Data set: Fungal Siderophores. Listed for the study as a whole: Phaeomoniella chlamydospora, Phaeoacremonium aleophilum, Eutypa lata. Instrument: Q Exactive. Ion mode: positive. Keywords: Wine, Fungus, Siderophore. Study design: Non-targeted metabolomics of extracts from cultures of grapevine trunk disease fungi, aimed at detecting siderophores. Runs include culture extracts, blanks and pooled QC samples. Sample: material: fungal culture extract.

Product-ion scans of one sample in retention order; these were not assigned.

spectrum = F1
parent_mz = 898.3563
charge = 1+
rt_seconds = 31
m/z (Th);RA
135.052;542
137.068;137
150.052;236
206.984;158
217.094;116
224.996;166
227.009;999
247.105;350
279.131;498
292.047;129
301.034;173
319.034;130
321.049;171
322.058;136
335.066;358
352.068;136
369.072;202
463.124;354
$$$$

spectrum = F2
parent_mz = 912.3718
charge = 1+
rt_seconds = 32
m/z (Th);RA
135.053;312
149.069;148
150.053;195
224.993;151
227.008;999
239.010;161
241.025;299
247.104;302
261.120;194
279.131;344
293.146;484
319.037;131
321.052;183
335.065;364
352.069;142
369.074;139
463.126;147
477.141;169
$$$$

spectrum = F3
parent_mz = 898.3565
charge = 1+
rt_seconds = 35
m/z (Th);RA
135.052;483
137.068;137
150.052;208
206.983;159
217.094;128
224.992;140
227.008;999
247.105;350
277.115;122
279.131;516
301.035;130
319.035;166
321.049;143
322.058;147
335.065;378
352.068;120
369.072;204
463.124;328
$$$$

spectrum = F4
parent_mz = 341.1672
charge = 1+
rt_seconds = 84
m/z (Th);RA
108.042;20
135.041;48
149.020;23
180.062;62
215.100;45
236.089;999
264.119;55
266.099;165
280.115;123
281.087;47
281.122;452
341.167;507
$$$$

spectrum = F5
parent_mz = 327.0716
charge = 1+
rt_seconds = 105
m/z (Th);RA
124.952;70
139.072;236
179.104;24
182.993;152
197.114;999
223.025;141
241.034;72
269.029;23
$$$$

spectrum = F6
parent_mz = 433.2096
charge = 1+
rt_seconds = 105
m/z (Th);RA
84.960;415
102.970;71
115.006;61
133.017;52
143.001;519
161.012;991
173.048;247
179.022;85
201.043;663
219.054;610
231.090;51
242.069;39
259.084;999
277.095;286
317.126;45
375.168;137
415.201;40
433.210;344
$$$$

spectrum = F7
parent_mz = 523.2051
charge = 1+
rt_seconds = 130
m/z (Th);RA
169.028;46
172.028;34
181.028;34
199.039;35
226.050;50
263.082;34
264.064;31
281.091;149
293.091;123
299.102;70
308.091;42
311.102;54
345.122;79
357.123;35
363.133;144
381.144;34
411.155;30
523.207;999
$$$$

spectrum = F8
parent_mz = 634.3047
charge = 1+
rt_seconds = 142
m/z (Th);RA
63.011;66
91.915;79
99.091;83
110.953;80
113.059;120
248.099;73
378.163;154
504.245;149
634.308;999
$$$$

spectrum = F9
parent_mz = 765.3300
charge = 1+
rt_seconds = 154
m/z (Th);RA
56.965;220
169.028;249
172.028;183
223.075;191
226.050;269
263.081;233
281.091;800
282.063;214
293.091;645
299.101;478
308.090;227
311.102;327
345.123;487
357.123;184
363.133;647
393.146;196
523.206;658
765.333;999
$$$$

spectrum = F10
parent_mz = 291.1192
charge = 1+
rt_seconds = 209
m/z (Th);RA
291.120;999
291.155;133
291.206;107
$$$$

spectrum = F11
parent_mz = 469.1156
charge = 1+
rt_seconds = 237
m/z (Th);RA
56.965;43
84.960;85
175.075;104
205.052;33
215.067;44
223.064;50
243.258;21
262.014;33
267.053;39
277.037;985
295.048;999
318.065;76
469.114;801
$$$$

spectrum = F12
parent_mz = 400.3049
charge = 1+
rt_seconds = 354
m/z (Th);RA
60.045;93
67.055;53
81.070;90
84.044;34
93.070;43
95.085;80
107.086;47
109.101;56
121.101;48
135.116;37
262.252;66
280.263;56
304.263;132
322.273;388
340.284;999
364.283;82
382.294;365
400.299;699
$$$$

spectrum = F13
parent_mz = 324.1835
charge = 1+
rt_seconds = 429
m/z (Th);RA
59.056;42
283.158;779
301.168;999
319.178;351
$$$$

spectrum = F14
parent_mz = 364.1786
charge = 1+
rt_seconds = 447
m/z (Th);RA
84.960;103
295.157;95
305.141;60
313.167;102
323.152;999
341.163;627
364.179;171
$$$$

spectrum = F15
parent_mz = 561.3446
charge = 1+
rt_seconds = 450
m/z (Th);RA
84.960;116
275.130;23
295.157;48
305.141;99
313.168;54
323.152;999
341.163;609
364.178;140
561.345;478
$$$$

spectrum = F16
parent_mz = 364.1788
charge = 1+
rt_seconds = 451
m/z (Th);RA
84.960;128
102.970;22
275.130;33
295.157;57
305.141;87
313.168;66
323.152;999
341.163;562
364.179;145
$$$$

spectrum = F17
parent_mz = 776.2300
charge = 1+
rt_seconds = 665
m/z (Th);RA
73.047;453
91.057;999
114.073;180
149.044;157
167.055;345
223.063;316
225.042;288
268.978;81
281.050;103
285.008;498
297.081;153
299.061;759
355.069;737
359.027;368
371.100;678
429.087;157
445.119;310
503.106;118
$$$$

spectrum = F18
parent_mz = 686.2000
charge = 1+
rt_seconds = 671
m/z (Th);RA
73.047;364
91.057;999
114.073;170
149.045;139
167.055;344
221.084;138
225.042;289
239.095;243
285.009;100
299.061;122
355.069;116
356.069;63
357.067;111
359.027;287
360.029;179
361.026;315
431.085;57
686.201;300
$$$$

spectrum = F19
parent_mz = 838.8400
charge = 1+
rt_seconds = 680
m/z (Th);RA
90.976;497
101.881;22
102.031;23
158.964;672
203.248;25
226.951;999
288.718;24
362.926;126
430.914;42
450.231;24
566.890;25
654.930;24
725.377;29
$$$$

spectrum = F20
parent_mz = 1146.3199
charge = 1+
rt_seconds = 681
m/z (Th);RA
73.047;335
91.057;999
114.073;179
149.045;107
167.055;262
223.064;43
225.043;220
239.095;98
281.050;113
285.009;385
299.061;522
303.019;40
355.069;771
359.029;418
371.100;415
373.080;41
429.087;165
445.117;196
$$$$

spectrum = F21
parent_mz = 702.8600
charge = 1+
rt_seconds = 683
m/z (Th);RA
90.976;584
158.964;665
226.951;999
227.201;61
362.927;82
430.912;263
498.899;20
566.885;21
$$$$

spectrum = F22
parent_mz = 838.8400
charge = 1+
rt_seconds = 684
m/z (Th);RA
90.976;486
158.964;594
226.951;999
362.926;139
430.911;44
566.890;45
742.560;23
$$$$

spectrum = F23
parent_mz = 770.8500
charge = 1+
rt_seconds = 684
m/z (Th);RA
90.976;605
158.964;681
226.951;999
242.837;21
362.925;81
405.377;22
430.914;135
498.904;59
566.884;27
634.870;21
$$$$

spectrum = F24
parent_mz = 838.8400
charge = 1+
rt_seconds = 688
m/z (Th);RA
90.976;442
158.964;617
226.951;999
294.939;28
362.926;103
430.913;69
566.885;37
676.328;21
$$$$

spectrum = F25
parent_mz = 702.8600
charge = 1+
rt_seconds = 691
m/z (Th);RA
90.976;611
158.964;642
226.928;33
226.951;999
227.201;77
362.928;118
430.913;305
498.900;25
$$$$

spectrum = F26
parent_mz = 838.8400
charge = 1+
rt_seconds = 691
m/z (Th);RA
90.976;543
158.964;664
226.928;32
226.951;999
294.939;36
362.925;152
430.911;34
$$$$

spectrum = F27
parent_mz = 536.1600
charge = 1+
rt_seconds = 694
m/z (Th);RA
73.047;91
91.057;217
114.073;40
149.045;187
167.055;374
221.084;34
223.063;51
225.042;49
239.094;87
281.050;125
283.029;67
299.061;999
344.976;104
359.028;72
415.035;71
503.107;85
519.137;116
536.164;326
$$$$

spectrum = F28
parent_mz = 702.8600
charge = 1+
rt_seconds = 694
m/z (Th);RA
90.976;641
158.964;563
226.951;999
227.201;64
294.938;29
362.926;83
430.912;277
498.898;21
$$$$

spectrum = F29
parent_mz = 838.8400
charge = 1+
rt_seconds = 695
m/z (Th);RA
90.976;476
158.964;633
226.951;999
294.939;64
362.927;120
430.913;84
566.891;26
$$$$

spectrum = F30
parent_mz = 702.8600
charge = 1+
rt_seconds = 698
m/z (Th);RA
90.976;542
158.964;578
226.951;999
227.201;46
294.937;27
362.926;97
430.912;258
498.898;27
566.887;23
$$$$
